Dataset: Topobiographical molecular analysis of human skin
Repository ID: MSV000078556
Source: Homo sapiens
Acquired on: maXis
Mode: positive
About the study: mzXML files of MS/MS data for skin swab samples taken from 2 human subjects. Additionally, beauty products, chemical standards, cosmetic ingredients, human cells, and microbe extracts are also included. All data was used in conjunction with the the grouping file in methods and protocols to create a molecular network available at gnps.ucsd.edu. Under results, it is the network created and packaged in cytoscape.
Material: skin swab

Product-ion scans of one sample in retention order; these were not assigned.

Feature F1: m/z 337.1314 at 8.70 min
147.1156	96
151.0970	83
151.9633	83
155.8257	79
205.1704	100
216.0735	87
250.2654	87
255.0594	96
278.2842	92
311.1330	92

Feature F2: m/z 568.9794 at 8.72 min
115.1108	37
173.1534	100
175.1333	18
214.1540	19
231.1965	32
269.7181	44
272.1998	17
289.2359	28
298.7397	23
327.7623	25

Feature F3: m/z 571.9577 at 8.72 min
115.1128	26
173.1534	100
214.1585	62
231.1938	33
233.1750	43
272.1996	31
289.2392	35
568.9330	62
569.4348	72
569.9361	32

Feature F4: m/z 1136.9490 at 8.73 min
117.0897	44
157.1264	83
173.1514	100
304.9705	46
353.2291	48
358.1110	54
535.4437	54
629.4763	48
1119.8101	46
1132.8496	56

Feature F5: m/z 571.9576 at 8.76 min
115.1117	33
117.0925	34
173.1537	100
214.1577	41
231.1973	34
272.1962	46
298.7352	37
568.9337	49
569.4359	65
569.9369	40

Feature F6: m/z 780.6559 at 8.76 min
116.1163	18
117.0928	22
173.1514	40
175.1269	18
233.1729	27
283.2650	16
311.2224	14
365.1383	100
366.1413	48
778.6712	23

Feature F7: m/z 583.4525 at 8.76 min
173.1525	19
231.1958	11
243.1736	16
571.4109	20
571.9138	15
572.4167	13
579.9261	71
580.4274	100
580.9261	67
581.4259	23

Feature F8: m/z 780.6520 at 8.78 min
115.1150	23
117.0904	31
173.1526	16
233.1740	26
251.1938	16
337.0998	20
365.1356	100
366.1396	17
778.5316	16
778.6741	22

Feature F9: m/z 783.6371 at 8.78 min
115.1101	14
173.1545	21
175.1353	12
365.1356	85
366.1413	19
772.0793	17
780.5901	100
781.0955	100
781.5960	77
782.0834	40

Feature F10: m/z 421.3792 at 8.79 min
149.0240	18
157.0957	12
171.1373	17
173.1312	13
175.1465	11
217.1599	100
218.1636	24
243.1824	11
311.2374	11
337.1072	25

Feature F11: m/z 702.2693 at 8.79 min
207.0356	29
225.0444	42
297.0808	41
299.0609	65
355.0683	31
365.1354	100
371.0997	98
372.1040	43
429.0897	55
445.1187	57

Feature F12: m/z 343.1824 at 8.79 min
105.0330	41
118.9709	4
163.0759	100
164.0782	13
214.0497	5
289.1808	5
291.1587	4
302.1366	5
320.9440	5
327.1966	4

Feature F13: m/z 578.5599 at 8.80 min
115.1120	40
173.1524	100
175.1338	39
185.1340	39
214.1547	45
231.1984	35
233.1729	22
243.1774	27
289.2362	23
560.5027	32

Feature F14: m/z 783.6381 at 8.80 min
115.1140	12
173.1543	16
289.2377	7
337.1031	8
365.1353	100
366.1405	13
780.5917	65
781.0952	46
781.5903	32
782.0938	17

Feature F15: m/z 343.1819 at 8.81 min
97.0238	4
105.0335	36
106.0368	4
116.0849	4
147.1202	3
163.0759	100
164.0762	11
253.1417	3
293.2036	3
310.1829	4

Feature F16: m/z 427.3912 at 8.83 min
121.1013	8
127.1098	15
173.0973	13
217.1999	10
251.1875	9
271.1432	9
409.3462	100
410.3535	27
411.3633	13
425.2917	17

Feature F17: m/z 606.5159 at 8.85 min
115.1135	24
117.0932	33
173.1519	52
267.1575	38
272.1983	24
365.1362	53
366.1288	44
597.9565	86
598.4553	100
598.9523	27

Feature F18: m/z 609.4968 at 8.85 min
115.1124	15
173.1534	17
425.3855	14
597.9564	25
598.4558	29
600.4362	29
606.4706	59
606.5264	22
606.9703	85
607.4747	100

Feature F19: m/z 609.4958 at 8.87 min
173.1523	48
423.3618	63
424.3694	35
597.9539	31
598.4533	49
598.9586	25
600.4368	24
606.4687	99
606.9724	100
607.4703	91

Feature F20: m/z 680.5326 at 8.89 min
327.0776	20
337.1042	50
338.1080	10
365.1356	100
366.1392	26
383.1407	13
439.2025	16
440.2076	8
663.4539	31
664.4548	14

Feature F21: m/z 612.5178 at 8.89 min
115.1105	17
173.1535	36
185.1353	20
214.1556	56
231.1968	18
243.1752	22
423.3604	100
424.3621	32
608.9453	20
609.4440	29

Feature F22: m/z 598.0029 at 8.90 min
115.1111	45
173.1545	100
174.1590	17
214.1559	18
231.1943	37
233.1722	32
269.7188	29
270.2186	17
289.2401	18
298.7391	25

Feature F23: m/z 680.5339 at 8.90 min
251.0446	7
327.0765	13
337.1043	51
365.1367	100
366.1395	27
383.1410	16
439.2051	17
495.2648	9
663.4547	38
664.4567	27

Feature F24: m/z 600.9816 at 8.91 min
115.1117	41
117.0900	32
173.1539	100
231.1965	37
233.1754	37
299.2412	43
365.1306	33
597.9610	77
598.4551	96
598.9557	50

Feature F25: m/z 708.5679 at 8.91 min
327.0764	7
365.1365	100
366.1390	31
383.1404	7
384.1454	4
439.2033	8
495.2672	6
608.3927	3
663.4545	12
664.4531	5

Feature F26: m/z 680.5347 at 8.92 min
327.0791	13
337.1049	34
338.1068	11
365.1362	100
366.1404	20
383.1388	24
439.2027	19
607.3914	7
663.4537	58
664.4567	27

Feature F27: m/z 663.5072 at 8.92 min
117.0723	18
251.0474	53
327.0781	79
328.0796	35
365.1403	25
383.1386	100
439.2057	97
440.2017	26
607.3929	69
608.3955	43

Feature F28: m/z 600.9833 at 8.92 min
115.1105	72
117.0910	42
173.1536	100
231.1945	52
241.1983	41
272.1991	37
289.2357	36
365.1346	32
597.9564	83
598.4562	72

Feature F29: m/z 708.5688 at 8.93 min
327.0786	7
365.1353	100
366.1382	23
367.1411	6
383.1401	10
439.2025	12
440.2035	4
495.2669	5
663.4526	15
664.4620	5

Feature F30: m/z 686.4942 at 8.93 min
137.0753	60
141.1177	64
210.1236	60
268.8236	71
290.7144	58
385.1475	58
611.4221	100
683.5831	80
684.4996	82
684.6044	89
